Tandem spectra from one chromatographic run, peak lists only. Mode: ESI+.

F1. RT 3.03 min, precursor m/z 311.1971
major, above 10% of base peak: 110.0733	120.0824	129.1047	130.1066	136.0751	155.0827	157.1350	181.1104	183.1465	197.1107	207.1278	209.1062	210.1566	225.1034	235.1228	292.1675	294.9221	304.1867

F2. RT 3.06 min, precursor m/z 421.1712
major, above 10% of base peak: 136.0742	147.1138	171.1157	199.1802	221.1286	231.1701	276.1145	284.1287	299.1331	301.1299	305.1155	307.6862	314.1231	355.6583	363.6557	372.1387	412.1634	421.1706

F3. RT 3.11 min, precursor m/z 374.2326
major, above 10% of base peak: 102.0566	110.0717	120.0821	129.0692	129.1023	132.0997	136.0774	141.0654	141.1074	152.1104	170.0611	173.1356	193.0994	196.1089	197.1302	198.1339	215.1398	242.1534

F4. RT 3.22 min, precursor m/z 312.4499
major, above 10% of base peak: 110.0721	120.0824	121.0858	129.1021	136.0792	155.0829	156.0779	157.1095	242.1986	270.1970	272.1562	284.1262	294.9211 | minor, below 10%: 112.0889	130.0685	225.1667	253.1709	300.1587

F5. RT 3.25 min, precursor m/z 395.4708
major, above 10% of base peak: 110.0716	120.0848	129.1040	130.0861	132.1036	136.0773	149.0636	159.0941	188.0716	200.1427	223.1547	229.1550	246.1433	251.1542	254.1570	263.1402	275.1291	310.1140

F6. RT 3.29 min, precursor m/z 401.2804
major, above 10% of base peak: 110.0714	120.0816	125.1113	129.1042	155.0827	159.0943	169.0937	171.1179	173.1315	178.0654	185.1645	199.1819	216.1030	235.1441	266.1218	280.1762	338.1920	341.1888

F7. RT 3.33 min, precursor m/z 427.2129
major, above 10% of base peak: 105.0730	110.0695	113.0701	118.0893	120.0828	121.0834	127.0907	129.1030	134.1006	136.0791	162.0924	198.0924	229.1549	254.1717	264.1313	290.0658	307.1765	309.1875

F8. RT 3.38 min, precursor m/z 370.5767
major, above 10% of base peak: 110.0717	120.0820	155.0844	157.1348	158.1371	166.0641	185.1311	209.1067	210.1076	219.0925	231.1160	235.1209	236.1228	269.2184	284.1313	306.1584	308.1778	355.2868

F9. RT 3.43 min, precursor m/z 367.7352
major, above 10% of base peak: 110.0740	120.0819	121.0848	129.1059	173.1327	185.1382	190.0827	201.0098	204.0611	207.1229	218.0181	219.0975	220.0404	235.1202	270.1474	276.8218	306.1610	348.1534

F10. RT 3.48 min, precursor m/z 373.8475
major, above 10% of base peak: 110.0721	116.0698	120.0822	136.0778	148.0750	157.1349	170.1416	201.1238	223.1580	229.1608	231.1146	244.1127	251.1557	263.1381	265.1111	289.7845	331.1581	342.1493

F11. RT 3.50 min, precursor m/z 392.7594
major, above 10% of base peak: 113.0723	120.0851	127.0533	129.1064	130.0695	136.0757	149.0248	157.1050	172.0769	175.1175	215.1288	226.1227	234.1584	251.1487	306.8423	311.1741	316.1855	383.2855

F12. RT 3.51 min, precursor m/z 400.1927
major, above 10% of base peak: 110.0738	120.0837	129.1028	136.0775	136.0858	157.0625	166.0864	171.1164	173.1310	175.0709	200.1387	203.0645	207.1146	209.1065	294.1838	309.1580	314.7822	332.1584

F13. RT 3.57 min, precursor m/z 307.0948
major, above 10% of base peak: 130.0668	131.0717	170.0533	181.0438	188.0307	195.0215	196.0893	206.0475	217.0989	224.0297	231.8870	245.0299	266.0773	270.0896	289.0735	295.0726	296.0575	305.1535

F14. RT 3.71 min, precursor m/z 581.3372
major, above 10% of base peak: 120.0824	129.1029	132.1042	145.0967	185.1674	197.1309	215.1376	226.1212	233.1521	297.2445	308.6648	316.2245	322.1895	324.1622	386.1784	417.2022	469.1996	581.3360

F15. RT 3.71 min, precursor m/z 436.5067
major, above 10% of base peak: 102.0577	120.0802	129.1032	130.1020	143.0833	157.1344	174.0656	183.1489	185.1278	221.0904	227.1024	316.1324	342.7210	343.7274	347.8340	358.2462	361.2110	386.1783

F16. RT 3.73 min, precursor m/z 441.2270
major, above 10% of base peak: 120.0822	162.0935	210.0960 | minor, below 10%: 129.1073	130.0520	140.0862	159.0986	163.0988	187.0686	226.1235	246.1163	264.1279	314.2019	340.1550	367.2043	387.6933	405.8658	414.8316

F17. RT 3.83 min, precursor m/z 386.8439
major, above 10% of base peak: 120.0820	129.0727	137.0245	166.0918	201.1316	228.0601	235.1205	284.8728	285.1415	311.0680	317.1281	323.3421	327.1214	329.8989	333.1566	336.6529	360.1867	371.1774

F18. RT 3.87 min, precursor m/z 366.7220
major, above 10% of base peak: 118.0861	119.0918	120.0821	157.0986	167.0824	168.0877	171.1136	185.0936	190.1241	217.1341	229.1410	256.1375	291.0835	298.1843	303.0888	314.1523	318.1883	332.1644

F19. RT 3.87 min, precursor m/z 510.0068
major, above 10% of base peak: 102.0618	120.0816	130.0634	133.0606	197.1282	201.1337	215.1406	229.1228	229.1568	258.1512	263.1462	300.9203	368.1594	385.2222	387.2404	413.7865	419.9914	457.1619

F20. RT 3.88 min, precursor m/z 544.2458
major, above 10% of base peak: 120.0822	159.0931	160.0949	166.0647	187.0886	301.1579	302.1168	318.1800	367.1476	385.1529	451.4943 | minor, below 10%: 129.1049	130.0661	302.1619	385.1909	395.1399	452.0045	474.1962

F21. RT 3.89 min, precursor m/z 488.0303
major, above 10% of base peak: 101.0715	120.0819	129.0655	141.0671	155.0833	157.1459	170.0605	185.1306	187.0725	201.1279	229.1218	229.1571	258.1241	327.1178	347.2108	361.9035	400.1964	433.8610

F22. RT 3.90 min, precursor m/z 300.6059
major, above 10% of base peak: 111.9913	120.0820	140.1459	198.1234	205.0118	207.9430	209.0839	222.9335	235.0617	239.8797	246.0840	254.7348	256.1248	260.9101	262.0993	270.9264	276.9278	279.1179

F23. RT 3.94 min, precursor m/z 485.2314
major, above 10% of base peak: 214.1211	277.1675	298.2782	302.1541	355.1170	356.1003	370.8860	376.9317	378.2543	397.6908	405.4168	415.6549	433.7035	441.8775	457.2238	463.1495	464.9673	475.7704

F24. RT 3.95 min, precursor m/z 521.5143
major, above 10% of base peak: 126.0570	136.0762	157.1025	235.1242	237.1276	238.1301	263.1423	265.1233	295.1725	369.1365	382.1924	424.4810	424.9819	442.4920	451.4929	480.4888	498.4964	518.8242

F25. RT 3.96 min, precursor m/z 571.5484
major, above 10% of base peak: 199.1065	227.1714	233.1524	258.1505	324.6819	350.7166	381.1629	403.8515	429.5110	434.2051	470.6924	510.2469	512.7387	528.1486	534.2377	546.2312	550.2860	564.9458

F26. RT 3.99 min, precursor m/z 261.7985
major, above 10% of base peak: 97.9933	130.0675	132.0842	143.0765	162.0550	187.0876	190.0830	196.0838	200.9222	204.0717	205.1001	213.0822	213.1931	236.9497	244.0993	245.0796	254.9619	256.0897

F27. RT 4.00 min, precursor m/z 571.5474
major, above 10% of base peak: 129.1039	136.0780	159.1144	173.1286	187.1500	215.1445	229.1540	270.1899	382.1464	392.1788	412.2374	440.6902	465.2806	472.7368	513.2489	535.5701	550.9327	564.7566

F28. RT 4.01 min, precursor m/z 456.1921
major, above 10% of base peak: 120.0832	130.0503	158.0474	320.1652	320.6594	327.1147	328.1408	350.1111	368.6652	369.1666	377.6758	383.6525	396.1628	406.6556	407.1558	433.1897	435.1782	456.1902

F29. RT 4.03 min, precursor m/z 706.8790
major, above 10% of base peak: 120.0827	166.0846	215.1387	231.0482	302.1745	358.1751	428.2189	543.2706	551.4420	595.8488	624.8397	642.2927	644.0152	657.4722	677.3502	679.7020	705.3688	706.8809

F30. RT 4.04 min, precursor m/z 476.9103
major, above 10% of base peak: 104.0559	120.0824	166.0897	212.0758	216.1293	244.1167	249.1310	250.1247	272.0775	356.2468	366.7125	372.1749	386.1719	386.8801	411.1229	437.7789	459.9983	475.2803

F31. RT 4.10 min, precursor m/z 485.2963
major, above 10% of base peak: 118.0907	173.0938	197.1309	199.1833	227.1786	232.1339	262.1195	294.1832	316.1696	324.2321	340.7013	341.1943	365.2259	420.2035	423.3082	430.2135	431.1933	445.7767

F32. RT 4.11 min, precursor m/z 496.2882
major, above 10% of base peak: 169.1347	197.1337	199.1807	227.1750	278.1645	284.1208	293.1141	335.1574	369.6998	372.9201	397.7715	406.3390	406.4834	426.2260	434.1305	460.4722	478.1699	493.1294

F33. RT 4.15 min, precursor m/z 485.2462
major, above 10% of base peak: 129.1028	132.0981	195.0901	292.1574	346.2250	363.1502	376.1207	393.9109	396.7045	398.8558	405.6934	410.1591	413.2927	428.6965	449.2120	454.0759	468.4024	485.2463

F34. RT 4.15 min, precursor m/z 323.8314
major, above 10% of base peak: 121.0861	134.9428	142.0369	158.0468	161.0053	172.1202	181.0333	199.0372	256.1024	258.7527	264.9423	273.0336	280.0896	281.0930	296.1510	298.1476	299.1898	319.1544

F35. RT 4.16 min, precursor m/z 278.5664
major, above 10% of base peak: 128.9875	141.0867	148.9906	160.9894	162.9429	180.0716	180.9477	194.9567	198.1038	198.9588	199.0461	203.9285	212.0208	224.0952	245.2511	248.9295	252.1052	259.9707

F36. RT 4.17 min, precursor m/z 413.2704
major, above 10% of base peak: 131.0640	177.0638	209.0896	242.1041	272.0775	290.9002	292.9102	295.2005	296.2195	310.9212	315.3474	316.8547	334.8605	350.8798	368.8880	370.8896	371.0854	372.8806

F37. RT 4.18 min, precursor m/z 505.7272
major, above 10% of base peak: 158.0460	297.1485	332.1148	342.3918	361.1808	366.1867	369.6915	374.6863	377.6672	380.8598	396.1814	427.7090	429.7090	447.1938	456.1895	456.6952	497.7141	505.7267

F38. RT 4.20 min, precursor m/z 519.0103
major, above 10% of base peak: 147.1179	174.0630	263.1393	296.8775	324.1371	360.1603	388.8948	395.4867	398.3988	400.8416	408.7415	439.2162	441.0496	442.4896	444.1688	498.4984	507.5020	516.7191

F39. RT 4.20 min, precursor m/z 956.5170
major, above 10% of base peak: 247.1278	274.1001	438.2495	448.0402	458.2639	459.2303	481.7495	612.3375	614.3386	644.8322	650.3423	687.8254	748.7011	798.4398	884.3573	884.6355	885.9382	891.9965

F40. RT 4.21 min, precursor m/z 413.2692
major, above 10% of base peak: 120.0830	130.0657	152.0697	154.1653	255.1383	277.9587	279.9064	291.9092	292.9052	301.1461	314.8563	316.8512	319.9335	334.8705	352.8760	367.1776	372.8990	413.2685

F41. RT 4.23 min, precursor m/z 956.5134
major, above 10% of base peak: 117.0815	246.1558	275.1026	337.2733	366.1411	492.7008	500.7423	508.8175	567.7922	700.7146	729.3953	817.1621	817.3385	830.7123	835.4109	875.3431	891.4557	956.5266

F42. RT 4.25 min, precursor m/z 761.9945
major, above 10% of base peak: 144.0667	215.1426	231.1027	302.1700	361.2299	421.7429	423.7271	459.2474	463.1752	600.5362	610.9171	611.4208	634.7043	654.3427	654.3962	654.9272	667.6818	761.9960

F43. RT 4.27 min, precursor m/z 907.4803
major, above 10% of base peak: 200.1032	200.1398	241.0956	274.0836	352.0708	387.1777	467.2230	627.8140	655.2390	772.9140	774.3975	801.7612	808.6848	809.8907	829.9323	831.8197	903.4332	907.4798

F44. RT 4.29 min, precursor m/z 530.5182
major, above 10% of base peak: 129.1028	166.0878	174.1103	195.1068	293.6766	359.1224	365.9316	396.1418	404.3156	409.2769	442.4913	459.8532	479.3020	481.2123	498.4901	507.4937	518.3065	519.0107

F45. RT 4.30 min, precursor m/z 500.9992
major, above 10% of base peak: 99.9875	116.0673	146.1211	195.9277	200.1455	201.1194	285.1684	287.1412	330.8864	344.6862	380.6501	381.3571	384.6989	385.0347	394.2032	444.8276	454.7462	498.7536

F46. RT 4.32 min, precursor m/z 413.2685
major, above 10% of base peak: 143.0818	188.0752	261.8802	270.0525	290.9061	292.9110	300.0199	300.8720	301.1467	320.8811	335.1429	352.8765	356.3933	362.1459	368.8883	370.8821	373.3123	390.0456

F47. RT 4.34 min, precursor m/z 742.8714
major, above 10% of base peak: 132.1118	157.1374	185.1653	186.0981	204.0924	243.1692	246.1995	323.1632	372.1864	436.2520	525.7546	543.7717	577.7324	598.3289	644.0340	715.6122	733.3911	740.1219

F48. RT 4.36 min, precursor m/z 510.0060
major, above 10% of base peak: 102.0598	201.1265	229.1192	304.1708	352.3994	360.8745	370.9128	388.8920	389.7037	409.8971	414.8762	424.1577	440.3894	442.1913	447.8576	453.9190	499.1092	499.6785

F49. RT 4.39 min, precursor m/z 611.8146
major, above 10% of base peak: 102.0546	118.0677	120.0799	136.0772	202.1297	215.1445	217.0839	245.0782	284.1342	313.0966	367.7002	417.7242	419.7080	499.7541	522.8018	551.3054	608.8400	609.3260

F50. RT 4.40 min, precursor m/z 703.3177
major, above 10% of base peak: 120.0822	159.0964	165.0609	208.0779	228.1413	229.1584	285.2054	311.1768	313.1765	386.1289	421.2444	426.2136	431.7288	511.2400	582.2184	588.3282	590.2365	682.4286

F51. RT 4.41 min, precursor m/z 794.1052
major, above 10% of base peak: 136.0746	173.1269	215.1396	396.2170	408.2519	495.1821	546.2853	549.3829	630.3247	645.3366	645.8565	645.9901	702.1483	708.3160	719.4185	739.2991	760.9213	785.4243

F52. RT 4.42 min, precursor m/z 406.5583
major, above 10% of base peak: 129.1059	156.1013	158.0918	201.1265	229.1192	307.2015	307.9240	317.6629	320.0759	321.8937	332.6627	337.6505	344.1987	365.6766	380.6907	389.1987	389.6938	404.7399

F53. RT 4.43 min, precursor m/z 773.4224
major, above 10% of base peak: 116.0703	136.0752	223.0270	234.1046	263.1378	384.7379	417.7148	499.2535	499.7495	500.2563	549.7841	598.3295	635.8228	644.0092	664.1895	672.3387	673.7482	727.8889

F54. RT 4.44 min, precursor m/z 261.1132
major, above 10% of base peak: 124.9733	132.9252	146.9595	163.9607	173.9685	200.9285	201.9288	202.9284	214.9198	216.9372	218.9377	218.9678	226.1167	231.9445	236.9494	252.9559	254.9599	255.9645

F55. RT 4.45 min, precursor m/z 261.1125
major, above 10% of base peak: 101.9527	167.9190	177.0718	182.9148	182.9863	193.8606	194.9095	196.1255	200.9295	201.0079	217.9274	218.9389	229.9122	235.9550	236.9517	248.9425	254.9687	255.9602

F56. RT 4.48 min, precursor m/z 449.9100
major, above 10% of base peak: 104.0590	153.0677	246.0898	295.1723	313.2164	336.1893	340.1455	342.2262	356.9194	360.8858	365.9088	367.1471	390.8832	395.2075	398.3591	410.2329	428.8925	436.2229

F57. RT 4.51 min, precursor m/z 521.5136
major, above 10% of base peak: 120.0765	129.1073	215.1240	294.0723	300.1268	384.8941	390.8045	395.4886	401.2800	424.4772	438.3120	451.4901	473.8192	498.4967	499.0071	504.2935	518.0845	519.2448

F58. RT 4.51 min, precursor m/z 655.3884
major, above 10% of base peak: 150.0642	193.0966	341.2181	357.1555	413.2684	472.2704	497.2613	505.7112	515.0991	542.2347	568.1147	571.3293	580.3210	588.3089	592.3126	596.2715	597.3508	646.3542

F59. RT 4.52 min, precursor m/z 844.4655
major, above 10% of base peak: 136.0772	362.9682	409.7193	417.7230	418.2284	418.7234	474.7337	481.7320	499.2529	499.7573	500.2491	549.3036	551.3204	585.3102	763.7457	793.8071	834.4375	835.4115

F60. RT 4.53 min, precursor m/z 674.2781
major, above 10% of base peak: 165.0660	173.1321	230.1054	232.1810	413.2684	460.3313	486.1889	494.2747	517.2921	536.7866	538.2723	572.2634	591.2813	601.7219	635.3211	665.5596	667.8309	674.2742

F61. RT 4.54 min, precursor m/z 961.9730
major, above 10% of base peak: 98.0625	115.0959	145.0501	204.0896	214.1269	243.1736	283.1890	295.1757	417.2672	577.8472	590.8459	650.8652	659.3719	728.6828	827.5662	831.6876	941.4859	943.0695

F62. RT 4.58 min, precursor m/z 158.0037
major, above 10% of base peak: 88.9566	97.9605	106.9937	115.9683	116.9329	117.9315	120.9263	120.9416	122.9437	124.9755	133.9813	134.9415	142.9854	150.9599	152.9539

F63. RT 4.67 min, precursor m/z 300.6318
major, above 10% of base peak: 107.0863	134.9451	187.9270	191.0803	193.0579	203.1070	212.9229	217.9178	219.1122	223.9195	235.1349	244.1345	244.2019	248.9321	253.1397	263.8776	267.9146	269.9234

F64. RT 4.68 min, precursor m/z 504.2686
major, above 10% of base peak: 112.0840	130.0702	173.1295	185.1653	246.1121	329.8957	339.1882	354.1501	364.8854	371.0240	382.6640	388.9183	394.8397	397.2993	400.2600	403.1439	464.2594	504.2621

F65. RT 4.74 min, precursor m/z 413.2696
major, above 10% of base peak: 189.0218	201.1321	228.8482	253.8842	256.8833	280.9062	300.8823	316.8540	318.8594	320.8918	331.2123	350.8792	352.8747	354.8733	361.1732	368.8854	370.8825	391.9108

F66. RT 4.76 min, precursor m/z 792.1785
major, above 10% of base peak: 103.0595	120.0657	203.1070	219.1063	221.1133	362.1761	370.7442	448.7723	449.2626	455.2149	486.2591	493.7571	532.8055	548.8232	563.8394	591.3539	653.4673	726.6750

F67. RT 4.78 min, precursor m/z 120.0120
major, above 10% of base peak: 106.0645

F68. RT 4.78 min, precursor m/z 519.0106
major, above 10% of base peak: 132.1073	242.1536	327.3950	376.1824	391.8242	398.8558	404.4963	424.4760	433.4755	442.4950	442.8318	445.2642	451.5022	460.8353	464.3195	480.4895	498.5015	507.5022

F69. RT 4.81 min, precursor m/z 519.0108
major, above 10% of base peak: 146.1115	226.1556	281.0964	360.9349	379.8584	388.8791	404.4917	424.8301	441.4509	442.4995	444.1101	451.4940	451.9975	460.4893	461.2284	480.4869	498.4968	498.9972

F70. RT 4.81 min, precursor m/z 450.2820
major, above 10% of base peak: 157.1352	181.1023	185.1331	199.1067	209.0985	227.1053	310.8960	337.7237	359.2526	370.8892	371.9024	372.2402	383.8757	397.3667	402.8962	412.9125	414.8802	425.8973

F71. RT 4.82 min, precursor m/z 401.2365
major, above 10% of base peak: 134.1048	162.1386	173.0988	209.1241	222.1441	228.1473	248.1582	252.1953	263.1875	265.1584	267.1836	280.1841	281.1870	293.2027	307.2084	324.8576	331.8827	350.8821

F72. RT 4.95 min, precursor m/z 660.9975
major, above 10% of base peak: 116.0737	120.0815	136.0733	185.1003	199.1837	200.1404	217.0835	229.1526	260.1472	265.1464	314.8951	365.7146	465.1947	496.8531	498.1937	540.7315	565.2864	566.0011

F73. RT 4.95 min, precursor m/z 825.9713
major, above 10% of base peak: 125.1113	136.0816	185.0976	187.1366	198.0889	233.1372	245.1327	249.1550	265.1204	277.1530	298.1407	373.8508	507.2743	508.2385	556.7825	687.7262	725.2861	825.9702

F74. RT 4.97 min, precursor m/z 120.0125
major, above 10% of base peak: 106.0652	107.0719

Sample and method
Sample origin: Homo sapiens
Instrument: maXis
Preparation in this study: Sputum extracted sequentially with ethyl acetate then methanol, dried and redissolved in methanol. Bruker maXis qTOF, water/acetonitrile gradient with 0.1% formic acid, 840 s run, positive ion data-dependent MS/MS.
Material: sputum
Method: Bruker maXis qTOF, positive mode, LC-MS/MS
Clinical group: cystic fibrosis
Extract: ethyl acetate then methanol
Project: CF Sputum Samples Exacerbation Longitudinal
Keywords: cystic fibrosis, sputum
Accession: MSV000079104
